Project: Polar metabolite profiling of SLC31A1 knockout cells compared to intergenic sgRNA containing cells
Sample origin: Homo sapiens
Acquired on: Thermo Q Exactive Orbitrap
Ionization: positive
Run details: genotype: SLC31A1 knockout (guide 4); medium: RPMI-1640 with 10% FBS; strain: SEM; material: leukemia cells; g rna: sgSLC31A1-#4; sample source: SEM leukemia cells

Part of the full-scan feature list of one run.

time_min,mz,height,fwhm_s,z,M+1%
7.46,166.050,9.3e6,12,1,8
7.46,138.055,5.6e6,13,1,7
7.48,179.081,1.2e7,12,1,9
7.48,156.065,4.8e6,14,1,7
7.50,88.076,2.6e6,28,-,-
7.55,247.092,3.4e7,12,1,10
7.59,150.076,1.4e7,8,1,6
7.59,132.066,1.2e7,21,-,-
7.59,230.077,5.4e6,17,1,9
7.59,192.087,4.8e6,26,-,-
7.61,145.100,6.6e6,6,-,-
7.61,186.087,2.6e6,20,-,-
7.63,187.071,3.8e7,11,1,8
7.63,136.076,4.0e6,11,1,10
7.63,122.081,3.5e6,11,1,7
7.63,165.055,3.0e6,13,1,10
7.65,192.108,1.9e7,13,-,-
7.65,169.061,1.1e7,13,1,8
7.65,182.081,9.4e6,11,1,9
7.65,174.085,5.5e6,11,-,-
7.65,290.087,4.5e6,16,1,12
7.65,130.068,2.5e6,11,-,-
7.67,273.108,3.2e6,16,1,13
7.69,206.102,6.9e6,13,1,9
7.77,189.087,1.7e8,14,1,8
7.77,171.076,4.6e7,13,1,7
7.78,217.082,4.7e7,13,1,8
7.78,153.066,1.9e7,13,1,7
7.78,233.113,7.6e6,26,1,10
7.78,257.077,3.3e6,13,1,11
7.80,252.108,1.6e7,20,1,10
7.80,191.102,6.4e6,32,-,-
7.80,199.071,3.0e6,16,-,-
7.82,118.086,8.1e6,57,-,-
7.84,227.102,2.9e6,14,1,11
7.84,225.087,2.5e6,14,1,10
7.86,292.102,5.6e6,39,-,-
7.88,162.112,3.0e7,10,1,8
7.88,294.082,5.7e6,13,1,11
7.90,194.066,3.5e6,12,-,-
7.92,246.108,9.3e6,12,1,10
7.92,146.118,7.7e6,10,1,8
7.92,278.087,5.6e6,16,1,10
7.92,202.071,4.6e6,18,-,-
7.94,274.103,4.5e7,13,1,11
7.94,234.097,1.8e7,14,1,9
7.94,230.113,1.1e7,14,1,12
7.94,130.050,4.8e6,16,1,7
7.96,201.087,2.6e7,15,1,8
7.96,183.076,3.8e6,10,1,8
7.96,89.034,2.5e6,10,-,-
8.00,236.076,7.2e6,14,1,9
8.01,204.087,2.1e7,18,1,8
8.01,229.082,1.5e7,12,1,9
8.01,251.124,4.3e6,36,1,12
8.01,226.071,3.8e6,13,1,11
8.01,245.113,2.9e6,21,1,11
8.01,212.055,2.8e6,13,1,9
8.03,255.097,2.3e6,23,1,15
8.07,175.108,4.1e6,12,-,-
8.07,160.060,2.8e6,14,-,-
8.07,422.032,2.7e6,12,1,17
8.09,243.097,2.8e7,13,1,11
8.09,316.102,1.2e7,13,1,14
8.11,256.045,2.8e6,11,1,14
8.13,249.108,1.3e7,11,1,11
8.13,261.108,8.4e6,11,1,10
8.15,224.076,7.3e6,9,1,8
8.15,188.103,3.4e6,18,-,-
8.19,257.065,2.4e6,16,-,-
8.24,166.053,2.8e7,11,1,5
8.24,225.048,8.0e6,9,1,9
8.24,141.066,4.0e6,13,1,6
8.24,149.027,3.5e6,11,-,-
8.26,158.092,5.6e6,10,-,-
8.26,242.066,3.2e6,16,1,14
8.26,172.067,2.5e6,13,-,-
8.28,123.055,5.1e6,13,1,8
8.28,149.035,3.6e6,11,-,-
8.28,291.118,2.9e6,31,1,13
8.30,185.056,2.0e8,11,1,8
8.30,167.045,1.0e8,11,1,8
8.30,155.045,2.3e7,13,1,7
8.30,121.040,1.0e7,13,1,5
8.30,139.050,7.4e6,14,1,8
8.30,109.040,2.3e6,11,-,-
8.30,204.063,2.3e6,11,-,-
8.32,203.066,3.7e8,11,1,8
8.32,137.035,7.8e7,11,1,6
8.32,144.065,6.8e6,37,-,-
8.34,187.071,7.7e6,11,1,9
8.36,214.071,4.5e7,10,1,10
8.38,286.092,4.8e6,18,1,15
8.40,162.076,2.6e7,25,1,8
8.40,247.057,7.8e6,8,1,7
8.40,346.113,3.2e6,14,1,18
8.42,160.060,1.3e7,10,1,7
8.42,102.055,9.4e6,59,-,-
8.42,272.076,5.7e6,46,-,-
8.42,142.050,5.4e6,18,1,7
